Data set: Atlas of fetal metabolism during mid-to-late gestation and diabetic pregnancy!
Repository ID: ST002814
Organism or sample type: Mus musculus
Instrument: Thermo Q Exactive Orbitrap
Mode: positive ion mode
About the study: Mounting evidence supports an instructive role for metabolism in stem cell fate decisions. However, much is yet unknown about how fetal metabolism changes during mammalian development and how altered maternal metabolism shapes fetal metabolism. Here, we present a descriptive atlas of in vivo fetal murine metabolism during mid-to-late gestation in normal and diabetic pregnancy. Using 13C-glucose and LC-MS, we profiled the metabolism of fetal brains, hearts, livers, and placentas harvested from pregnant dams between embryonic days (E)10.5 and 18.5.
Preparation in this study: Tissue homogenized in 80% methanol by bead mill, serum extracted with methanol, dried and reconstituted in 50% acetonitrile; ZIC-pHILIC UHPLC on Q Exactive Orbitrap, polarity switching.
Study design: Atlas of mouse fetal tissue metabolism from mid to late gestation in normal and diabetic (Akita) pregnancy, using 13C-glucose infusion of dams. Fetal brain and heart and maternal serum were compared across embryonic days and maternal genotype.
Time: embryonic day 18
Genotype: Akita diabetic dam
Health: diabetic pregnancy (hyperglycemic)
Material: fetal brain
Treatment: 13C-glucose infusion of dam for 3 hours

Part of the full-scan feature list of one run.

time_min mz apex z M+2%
1.50 780.551 1.6e6 1 -
1.50 81.394 1.5e6 - -
1.50 756.551 1.3e6 1 -
1.50 282.155 1.3e6 - -
1.50 84.509 1.0e6 - -
1.50 834.597 9.7e5 1 -
1.50 728.520 8.2e5 1 -
1.50 502.314 7.7e5 1 -
1.50 754.535 7.1e5 1 -
1.50 312.325 7.1e5 - -
1.50 468.189 6.5e5 - -
1.50 81.505 5.9e5 - -
1.50 325.320 5.0e5 - -
1.50 338.341 4.7e5 - -
1.50 778.534 4.6e5 1 -
1.50 84.285 3.9e5 - -
1.50 466.174 3.9e5 - -
1.50 710.548 3.7e5 - -
1.50 350.325 3.5e5 - -
1.50 557.503 3.4e5 - -
1.50 304.247 3.2e5 - -
1.50 619.611 3.2e5 - -
1.50 451.163 3.1e5 - -
1.50 746.603 2.9e5 - -
1.50 81.170 2.8e5 - -
1.50 718.536 2.7e5 1 -
1.50 408.367 2.7e5 - -
1.50 532.383 2.7e5 - -
1.50 576.409 2.5e5 - -
1.50 746.567 2.3e5 - -
1.50 441.786 2.2e5 - -
1.50 351.242 2.1e5 - -
1.50 364.340 2.1e5 - -
1.50 396.310 2.1e5 - -
1.50 87.063 2.0e5 - -
1.55 284.294 1.5e7 1 -
1.55 706.536 8.0e6 1 13
1.55 704.520 5.3e6 1 -
1.55 591.580 2.6e6 1 -
1.55 170.117 2.3e6 1 -
1.55 678.504 1.5e6 1 15
1.55 347.289 1.3e6 1 -
1.55 593.596 1.2e6 1 -
1.55 766.553 7.2e5 1 -
1.55 153.090 6.3e5 - -
1.55 300.198 5.6e5 2 -
1.55 563.608 5.3e5 - -
1.55 384.771 4.7e5 - -
1.55 589.564 4.5e5 - -
1.55 135.080 4.2e5 - -
1.55 323.305 4.2e5 - -
1.55 702.504 4.0e5 - -
1.55 438.377 3.8e5 - -
1.55 78.503 3.8e5 - -
1.55 563.913 3.6e5 - -
1.55 482.404 3.6e5 - -
1.55 91.286 3.2e5 - -
1.55 78.279 2.9e5 - -
1.55 107.086 2.8e5 - -
1.55 718.572 2.7e5 - -
1.55 399.249 2.6e5 - -
1.55 620.434 2.6e5 - -
1.55 141.136 2.4e5 - -
1.55 526.430 2.4e5 - -
1.55 97.100 2.0e5 - -
1.55 210.185 2.0e5 - -
1.60 282.278 4.8e8 1 2
1.60 563.549 2.3e8 1 9
1.60 280.263 1.4e8 1 2
1.60 561.534 5.3e7 1 -
1.60 299.304 2.5e7 1 2
1.60 298.273 7.5e6 1 -
1.60 559.518 4.3e6 1 -
1.60 188.128 1.3e6 - -
1.60 245.226 9.7e5 1 -
1.60 70.569 9.1e5 - -
1.60 247.241 8.1e5 - -
1.60 611.534 7.8e5 1 -
1.60 563.193 7.4e5 2 -
1.60 142.122 6.1e5 - -
1.60 540.553 5.8e5 - -
1.60 83.085 5.0e5 - -
1.60 140.885 4.6e5 - -
1.60 394.351 4.2e5 - -
1.60 341.315 4.1e5 - -
1.60 301.320 3.3e5 - -
1.60 327.336 3.1e5 - -
1.60 609.518 3.0e5 - -
1.60 444.330 3.0e5 - -
1.60 488.357 2.9e5 - -
1.60 212.200 2.8e5 - -
1.60 261.220 2.8e5 - -
1.60 564.198 2.7e5 - -
1.60 481.372 2.7e5 - -
1.60 254.247 2.7e5 - -
1.60 279.158 2.6e5 - -
1.60 297.298 2.6e5 - -
1.60 71.085 2.6e5 - -
1.60 296.294 2.2e5 - -
1.65 537.534 2.7e7 1 6
1.65 256.263 2.4e7 1 1
1.65 297.289 1.5e7 1 -
1.65 278.247 7.7e6 1 -
1.65 404.205 4.9e6 1 4
1.65 263.236 4.5e6 1 -
1.65 535.518 3.1e6 1 -
1.65 265.252 2.4e6 1 -
1.65 282.225 2.4e6 1 -
1.65 404.218 1.7e6 1 11
1.65 387.179 1.4e6 1 -
1.65 282.247 1.4e6 - -
1.65 282.299 1.2e6 - -
1.65 511.518 1.1e6 1 -
1.65 282.313 1.1e6 - -
1.65 308.221 7.3e5 - -
1.65 280.211 7.2e5 - -
1.65 270.242 6.0e5 - -
1.65 668.463 5.7e5 1 -
1.65 198.185 5.6e5 - -
1.65 280.276 5.3e5 - -
1.65 703.573 5.1e5 1 -
1.65 563.463 4.8e5 - -
1.65 282.209 4.5e5 - -
1.65 295.273 4.5e5 - -
1.65 280.231 4.3e5 - -
1.65 273.289 4.2e5 - -
1.65 316.320 3.9e5 - -
1.65 184.169 3.7e5 - -
1.65 280.141 3.6e5 - -
1.65 282.321 3.6e5 3 -
1.65 280.297 3.3e5 - -
1.65 109.101 3.3e5 - -
1.65 191.164 3.2e5 - -
1.65 563.711 3.0e5 - -
1.65 563.621 2.9e5 - -
1.65 70.065 2.7e5 - -
1.65 579.543 2.6e5 - -
1.65 507.487 2.3e5 - -
1.65 400.305 2.1e5 - -
1.70 296.257 7.8e6 1 2
1.70 316.283 4.6e6 1 -
1.70 294.242 3.5e6 1 -
1.70 314.268 3.4e6 1 -
1.70 228.231 2.4e6 1 -
1.70 312.252 2.4e6 1 -
1.70 310.236 2.0e6 1 -
1.70 509.502 1.8e6 1 -
1.70 387.192 1.5e6 1 -
1.70 524.369 1.5e6 1 -
1.70 292.226 1.3e6 - -
1.70 282.308 1.1e6 - -
1.70 282.243 1.1e6 - -
1.70 200.200 1.0e6 - -
1.70 243.182 8.6e5 2 -
1.70 481.471 8.4e5 1 -
1.70 282.252 7.7e5 - -
1.70 395.299 6.3e5 - -
1.70 326.231 5.2e5 - -
1.70 482.323 4.4e5 - -
1.70 325.247 4.2e5 - -
1.70 563.452 3.6e5 - -
1.70 286.300 3.3e5 - -
1.70 320.255 3.3e5 - -
1.70 307.237 3.2e5 - -
1.70 72.044 3.2e5 - -
1.70 280.292 3.1e5 - -
1.70 196.169 2.8e5 - -
1.70 564.402 2.7e5 - -
1.70 242.211 2.2e5 - -
1.70 343.258 2.2e5 - -
1.75 163.132 4.3e6 1 -
1.75 180.159 1.3e6 - -
1.75 276.232 1.1e6 1 -
1.75 328.247 9.6e5 1 -
1.75 522.354 7.4e5 1 -
1.75 330.262 7.0e5 - -
1.75 292.239 4.8e5 - -
1.75 242.174 4.5e5 - -
1.75 290.210 4.4e5 - -
1.75 200.164 3.7e5 - -
1.75 280.390 3.5e5 - -
1.75 454.291 3.3e5 - -
1.75 336.250 2.9e5 - -
1.75 226.216 2.8e5 - -
1.75 400.341 2.7e5 - -
1.75 436.195 2.3e5 - -
1.75 214.179 2.1e5 - -
1.80 258.278 7.5e6 1 -
1.80 496.338 4.8e6 1 6
1.80 186.148 1.6e6 - -
1.80 288.288 1.1e6 - -
1.80 282.148 9.2e5 - -
1.80 227.163 5.3e5 - -
1.80 198.148 3.8e5 - -
1.80 494.323 3.8e5 - -
1.80 419.169 3.7e5 - -
1.80 283.410 3.2e5 - -
1.80 272.257 3.0e5 - -
1.80 226.143 2.9e5 - -
1.80 302.244 2.8e5 - -
1.80 262.200 2.2e5 - -
1.80 244.190 2.2e5 - -
1.80 248.164 2.1e5 - -
1.80 125.096 2.1e5 - -
1.84 230.247 1.8e7 1 1
1.84 172.133 6.0e6 1 -
1.84 241.190 5.8e6 1 -
1.84 212.164 1.0e6 - -
1.84 309.226 7.1e5 - -
1.84 210.148 6.1e5 - -
1.84 264.208 5.0e5 - -
1.84 182.153 4.8e5 - -
1.84 344.226 4.2e5 - -
1.84 224.164 3.5e5 - -
1.84 295.210 2.8e5 - -
1.84 468.307 2.5e5 - -
1.84 388.253 2.3e5 - -
1.84 203.138 2.2e5 - -
1.89 135.101 2.9e6 - -
1.89 229.190 2.2e6 1 -
1.89 190.143 1.5e6 - -
1.89 170.153 1.2e6 - -
1.89 300.200 6.9e5 - -
1.89 188.164 6.6e5 - -
1.89 152.128 6.2e5 - -
1.89 165.112 5.7e5 - -
1.89 155.106 4.3e5 - -
1.89 221.164 4.1e5 - -
1.89 182.138 3.8e5 - -
1.89 158.117 3.3e5 - -
1.89 228.159 2.3e5 - -
1.94 192.089 1.2e6 - -
1.94 192.231 8.4e5 - -
1.94 215.175 6.8e5 - -
1.94 193.156 5.0e5 - -
1.94 290.195 4.9e5 - -
1.94 192.191 4.2e5 - -
1.94 230.139 2.2e5 - -
1.99 192.159 4.2e8 1 -
1.99 201.159 8.0e7 1 -
1.99 184.133 6.2e6 - -
1.99 174.148 5.4e6 1 -
1.99 256.130 4.3e6 - -
1.99 88.075 1.4e6 - -
1.99 156.138 1.3e6 - -
1.99 202.143 8.2e5 1 -
1.99 223.141 7.7e5 - -
1.99 185.117 5.5e5 - -
1.99 143.106 5.4e5 - -
1.99 167.106 5.4e5 - -
1.99 138.127 4.2e5 - -
1.99 218.155 3.7e5 - -
1.99 244.153 3.7e5 - -
1.99 200.145 3.6e5 - -
1.99 191.947 3.1e5 - -
1.99 139.111 2.4e5 - -
1.99 216.159 2.3e5 - -
2.04 187.144 1.4e6 - -
2.04 247.166 1.3e6 - -
2.04 114.091 3.9e5 - -
2.04 137.080 3.0e5 - -
2.09 118.086 9.0e5 - -
2.09 304.260 7.4e5 1 -
2.09 385.341 4.1e5 1 -
2.14 146.117 4.9e5 - -
2.14 282.153 3.5e5 - -
2.14 313.320 3.4e5 - -
2.20 198.052 5.9e6 1 1
2.20 181.026 3.4e6 1 -
2.20 222.052 6.6e5 1 -
2.20 462.296 4.1e5 - -
2.25 342.310 3.2e5 - -
2.25 208.154 2.3e5 - -
2.35 298.096 1.4e6 1 5
2.51 144.982 4.2e5 - -
2.51 146.980 2.2e5 - -
2.56 123.055 5.6e6 1 -
2.56 202.180 4.5e5 1 -
2.56 246.169 2.1e5 1 -
2.67 153.065 1.1e6 1 -
2.67 148.042 2.7e5 - -
2.72 146.027 3.0e5 - -
2.99 168.065 2.1e5 1 -
3.04 232.154 1.2e6 1 -
3.04 234.160 5.6e5 1 15
3.04 282.271 3.9e5 - -
3.14 283.103 2.3e5 1 -
3.41 220.117 1.2e7 1 -
3.41 242.099 1.2e6 1 -
3.41 134.027 2.5e5 - -
3.46 268.103 1.3e6 1 2
3.46 202.107 2.1e5 1 -
3.57 239.138 4.6e5 - -
3.57 258.108 2.5e5 1 -
3.57 323.180 2.0e5 1 -
3.62 132.065 5.2e5 1 -
3.62 245.149 2.1e5 1 -
3.73 136.061 1.1e6 1 -
3.73 168.032 2.4e5 1 9
3.84 141.065 1.1e6 1 1
3.84 218.138 4.6e5 1 10
3.89 114.066 5.4e6 1 -
3.95 158.117 2.3e6 1 -
3.95 229.154 2.2e5 1 -
4.00 166.086 2.2e7 1 -
4.00 120.081 2.6e6 1 -
4.00 377.173 4.2e5 1 3
4.00 132.065 3.5e5 - -
4.00 226.081 2.7e5 1 -
4.06 166.072 7.5e5 1 -
4.06 241.154 4.8e5 1 -
4.11 298.113 4.4e5 1 -
4.17 88.076 6.9e5 - -
4.22 137.080 1.0e6 1 -
4.22 154.107 3.5e5 1 -
4.33 88.076 4.1e6 1 -
4.39 137.045 2.2e6 1 -
4.39 228.097 4.9e5 1 -
4.39 262.164 2.1e5 1 -
4.44 144.102 4.2e6 1 -
4.44 112.051 4.9e5 1 -
4.44 268.139 4.2e5 1 -
4.44 219.097 3.6e5 - -
4.44 343.188 3.1e5 1 -
4.49 162.076 3.5e6 - -
4.49 209.091 1.4e6 1 -
4.49 164.082 9.8e5 - -
4.49 163.079 8.6e5 - -
4.49 165.086 3.6e5 - -
4.60 121.072 2.4e6 1 -
4.60 133.105 1.4e6 1 -
4.66 204.122 2.2e7 1 -
4.66 206.129 7.8e6 1 1
4.71 132.102 2.1e7 1 -
4.71 86.097 8.1e5 1 -
4.71 133.031 6.1e5 - -
4.87 118.086 3.7e7 1 -
4.87 150.058 2.5e7 1 5
4.87 119.089 2.0e6 1 -
4.87 133.031 1.7e6 1 6
4.87 189.086 8.2e5 1 16
4.87 361.145 3.8e5 1 10
4.87 291.069 3.3e5 1 -
4.87 104.053 3.3e5 - -
4.92 269.087 5.6e5 1 4
4.92 248.148 4.3e5 1 -
4.92 118.083 2.5e5 - -
4.92 118.091 2.3e5 1 70
4.98 227.078 4.8e5 1 -
4.98 148.060 4.3e5 1 29
5.03 138.055 2.3e6 - -
5.08 205.097 8.4e6 1 1
5.08 188.070 3.0e6 1 -
5.08 229.154 5.2e5 1 -
5.08 409.185 4.1e5 1 -
5.08 473.176 2.5e5 1 -
5.08 146.060 2.2e5 1 -
5.13 416.183 5.1e5 1 -
5.18 139.050 1.1e6 1 -
5.18 350.102 4.1e5 1 5
5.18 157.060 3.0e5 1 -
5.23 138.055 5.8e6 1 1
5.23 201.052 4.7e6 1 1
5.23 223.033 9.6e5 1 -
5.23 405.141 7.8e5 1 -
5.23 315.157 4.8e5 1 4
5.23 423.078 3.6e5 1 -
5.23 332.145 3.2e5 1 -
5.23 190.107 3.2e5 - -
5.23 218.078 2.8e5 - -
5.29 134.117 4.7e6 1 -
5.29 434.120 4.0e5 1 -
5.29 304.114 4.0e5 1 -
5.29 401.096 2.4e5 1 -
5.29 194.048 2.4e5 1 -
5.34 224.112 2.1e5 1 -
5.39 148.096 1.5e6 1 -
5.39 244.092 6.2e5 1 4
5.39 318.130 4.9e5 1 -
5.39 175.071 3.0e5 1 13
5.44 127.050 2.6e5 - -
5.50 330.130 4.3e5 1 -
5.50 329.173 2.7e5 1 -
5.55 72.081 4.9e5 1 -
5.55 84.081 3.5e5 1 -
5.55 173.092 2.7e5 1 -
5.60 341.173 1.7e6 1 4
5.60 282.119 7.6e5 1 -
5.60 130.091 2.1e5 - -
5.60 130.125 2.1e5 1 -
5.66 130.086 3.3e7 1 1
5.66 170.092 3.9e6 1 -
5.66 131.089 2.6e6 1 1
5.66 267.058 2.7e5 1 -
5.71 185.164 2.5e5 1 -
5.76 166.072 2.0e5 - -
5.82 116.070 1.2e8 1 8
5.82 245.149 2.3e5 1 -
5.87 119.080 3.2e6 1 -
5.87 116.056 9.7e5 1 9
